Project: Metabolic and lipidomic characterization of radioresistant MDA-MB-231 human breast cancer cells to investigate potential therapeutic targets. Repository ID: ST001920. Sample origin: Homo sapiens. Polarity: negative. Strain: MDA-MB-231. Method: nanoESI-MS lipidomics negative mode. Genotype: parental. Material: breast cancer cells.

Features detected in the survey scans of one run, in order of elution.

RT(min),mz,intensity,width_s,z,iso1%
0.70,607.4,3.3e3,2,-,-
0.70,1038.5,2.8e3,5,-,-
0.70,533.2,2.7e3,6,-,-
0.71,568.2,5.0e3,3,-,-
0.71,508.7,4.8e3,1,-,-
0.71,595.3,4.7e3,3,-,-
0.71,606.9,4.7e3,15,-,-
0.71,567.4,4.0e3,6,-,-
0.71,833.6,3.9e3,6,-,-
0.71,624.0,2.6e3,11,-,-
0.71,861.6,4.3e3,9,-,-
0.71,599.9,3.2e3,4,1,58
0.71,844.5,2.4e3,5,1,60
0.71,1065.1,2.3e3,4,-,-
0.71,748.6,5.0e3,7,-,-
0.71,559.6,3.9e3,1,-,-
0.71,591.1,3.8e3,6,-,-
0.71,750.6,2.8e3,7,-,-
0.71,792.4,2.6e3,10,-,-
0.71,804.5,2.2e3,6,-,-
0.71,1063.5,2.2e3,2,-,-
0.71,567.7,3.7e3,1,-,-
0.71,576.1,3.4e3,4,-,-
0.71,556.3,3.0e3,4,-,-
0.71,1066.6,2.8e3,6,-,-
0.71,719.5,2.6e3,3,1,57
0.71,859.6,2.3e3,2,-,-
0.72,538.1,5.9e3,8,-,-
0.72,810.6,3.4e3,5,-,-
0.72,1038.3,2.6e3,6,-,-
0.72,1037.9,2.5e3,4,-,-
0.72,777.5,2.5e3,10,-,-
0.72,883.6,3.9e3,5,-,-
0.72,1041.4,3.3e3,2,-,-
0.72,722.5,2.6e3,5,-,-
0.72,766.6,2.4e3,6,-,-
0.72,569.3,2.9e3,7,-,-
0.72,578.1,5.0e3,7,-,-
0.72,582.1,5.0e3,5,-,-
0.72,639.9,2.8e3,8,-,-
0.72,506.9,2.8e3,1,-,-
0.73,567.9,4.4e3,1,-,-
0.73,776.6,3.7e3,5,-,-
0.73,631.0,3.4e3,4,-,-
0.73,1062.8,2.6e3,1,-,-
0.73,1042.4,2.5e3,5,-,-
0.73,596.1,5.7e3,6,-,-
0.73,535.8,5.6e3,2,-,-
0.73,758.1,4.7e3,5,-,-
0.73,718.6,4.3e3,5,-,-
0.73,512.2,3.2e3,15,-,-
0.73,632.4,3.0e3,6,-,-
0.73,578.9,2.9e3,5,-,-
0.73,533.8,2.7e3,4,-,-
0.73,749.6,2.6e3,10,-,-
0.73,617.9,2.6e3,3,-,-
0.73,775.7,2.3e3,1,-,-
0.73,607.2,4.1e3,2,-,-
0.73,836.6,4.1e3,5,-,-
0.73,613.8,3.5e3,13,-,-
0.73,1040.8,3.5e3,6,-,-
0.73,634.0,2.9e3,5,-,-
0.73,805.7,2.9e3,2,-,-
0.73,568.7,2.8e3,1,-,-
0.73,790.1,2.4e3,2,-,-
0.73,508.2,2.2e3,3,-,-
0.73,642.1,2.2e3,7,-,-
0.73,610.2,5.6e3,6,-,-
0.73,558.6,4.9e3,3,-,-
0.73,612.3,4.4e3,2,-,-
0.73,551.2,3.2e3,5,-,-
0.73,812.6,2.9e3,2,1,58
0.73,639.7,2.8e3,11,-,-
0.73,621.0,2.8e3,4,-,-
0.73,792.6,2.2e3,4,-,-
0.73,745.5,2.2e3,3,-,-
0.73,838.5,2.2e3,4,1,68
0.73,611.4,4.9e3,2,-,-
0.73,540.2,3.4e3,9,-,-
0.74,590.1,4.4e3,11,-,-
0.74,889.6,3.7e3,7,1,54
0.74,591.7,3.2e3,4,-,-
0.74,1067.8,2.6e3,8,-,-
0.74,632.0,2.6e3,2,-,-
0.74,1060.2,2.2e3,4,1,103
0.74,589.4,4.2e3,5,-,-
0.74,557.9,3.3e3,6,-,-
0.74,549.1,3.2e3,7,-,-
0.74,598.2,2.7e3,13,-,-
0.74,765.6,2.3e3,2,-,-
0.74,595.2,5.0e3,6,-,-
0.74,805.6,3.6e3,15,-,-
0.74,862.6,3.5e3,5,-,-
0.74,615.0,2.9e3,3,-,-
0.74,1038.0,2.6e3,20,-,-
0.74,816.6,2.5e3,2,-,-
0.74,618.4,2.5e3,5,-,-
0.74,1042.5,2.2e3,7,-,-
0.74,611.1,6.2e3,8,-,-
0.74,718.6,3.7e3,5,-,-
0.74,597.5,3.2e3,2,-,-
0.74,746.5,2.5e3,3,-,-
0.74,614.8,2.4e3,3,-,-
0.74,1063.5,2.2e3,18,-,-
0.75,775.6,3.3e3,3,-,-
0.75,759.1,3.0e3,2,-,-
0.75,1015.5,3.0e3,3,-,-
0.75,600.1,2.9e3,3,-,-
0.75,507.1,2.6e3,5,-,-
0.75,1039.8,2.5e3,9,-,-
0.75,844.5,2.3e3,5,-,-
0.75,757.8,3.4e3,6,-,-
0.75,819.5,2.8e3,4,1,64
0.75,777.7,2.5e3,3,-,-
0.75,511.1,5.9e3,7,-,-
0.75,759.6,4.1e3,2,-,-
0.75,552.3,3.4e3,5,-,-
0.75,606.2,3.0e3,4,-,-
0.75,1012.5,2.4e3,8,-,-
0.75,616.6,2.2e3,3,-,-
0.75,722.6,2.7e3,5,-,-
0.75,508.1,2.3e3,12,-,-
0.75,593.2,3.7e3,8,-,-
0.75,883.6,3.0e3,6,-,-
0.75,721.7,2.2e3,1,-,-
0.75,846.5,2.2e3,7,-,-
0.76,596.3,5.9e3,8,-,-
0.76,836.5,4.1e3,5,-,-
0.76,510.7,4.0e3,2,-,-
0.76,576.0,3.1e3,6,-,-
0.76,639.3,2.5e3,5,-,-
0.76,549.3,2.5e3,2,-,-
0.76,616.0,5.7e3,9,-,-
0.76,567.1,4.7e3,10,-,-
0.76,580.1,3.9e3,2,-,-
0.76,818.3,3.7e3,1,-,-
0.76,633.0,2.9e3,9,-,-
0.76,774.4,2.8e3,3,-,-
0.76,599.9,2.7e3,4,-,-
0.76,831.4,2.6e3,6,-,-
0.76,720.5,2.3e3,5,-,-
0.76,650.2,2.2e3,3,-,-
0.76,539.6,3.9e3,2,-,-
0.76,591.0,3.6e3,11,-,-
0.76,632.1,3.3e3,9,-,-
0.76,773.6,2.5e3,6,-,-
0.76,865.6,2.4e3,7,-,-
0.76,639.9,2.4e3,8,-,-
0.76,538.1,6.0e3,8,-,-
0.76,886.6,5.2e3,3,-,-
0.76,818.4,3.9e3,5,-,-
0.76,613.8,3.5e3,9,-,-
0.76,569.2,3.1e3,4,-,-
0.76,648.2,2.7e3,7,-,-
0.76,845.4,2.4e3,6,-,-
0.76,582.7,6.1e3,16,-,-
0.76,835.6,5.4e3,6,-,-
0.76,761.3,5.3e3,12,-,-
0.76,557.3,3.9e3,2,-,-
0.76,593.2,3.7e3,5,-,-
0.76,834.8,3.2e3,1,-,-
0.76,746.7,2.9e3,3,-,-
0.76,832.5,2.9e3,11,-,-
0.77,609.8,5.7e3,10,-,-
0.77,510.1,3.7e3,11,-,-
0.77,623.0,3.1e3,3,-,-
0.77,831.4,2.5e3,7,-,-
0.77,835.6,6.1e3,8,-,-
0.77,789.8,4.2e3,2,-,-
0.77,1040.5,3.3e3,3,-,-
0.77,596.9,3.2e3,4,-,-
0.77,577.1,2.8e3,5,-,-
0.77,642.1,2.5e3,8,-,-
0.77,1038.5,2.4e3,9,-,-
0.77,1087.5,2.4e3,3,-,-
0.77,758.7,2.2e3,1,-,-
0.77,607.9,4.5e3,2,-,-
0.77,592.2,4.5e3,11,-,-
0.77,864.6,3.5e3,9,-,-
0.77,576.2,3.2e3,3,-,-
0.77,1040.7,3.1e3,9,-,-
0.77,641.2,2.8e3,5,-,-
0.77,631.7,2.5e3,9,-,-
0.77,1062.9,2.4e3,15,-,-
0.77,1069.6,2.2e3,14,-,-
0.77,608.2,5.8e3,9,-,-
0.77,582.5,5.7e3,14,-,-
0.77,559.9,5.1e3,10,-,-
0.77,816.4,3.1e3,4,-,-
0.77,1067.9,2.5e3,2,-,-
0.77,636.9,2.2e3,4,-,-
0.78,556.9,4.3e3,5,-,-
0.78,812.4,2.8e3,14,-,-
0.78,722.5,2.6e3,5,-,-
0.78,598.2,2.5e3,5,-,-
0.78,634.3,2.4e3,16,-,-
0.78,804.5,2.2e3,5,-,-
0.78,583.7,4.7e3,2,-,-
0.78,510.4,3.5e3,4,-,-
0.78,806.5,3.3e3,5,-,-
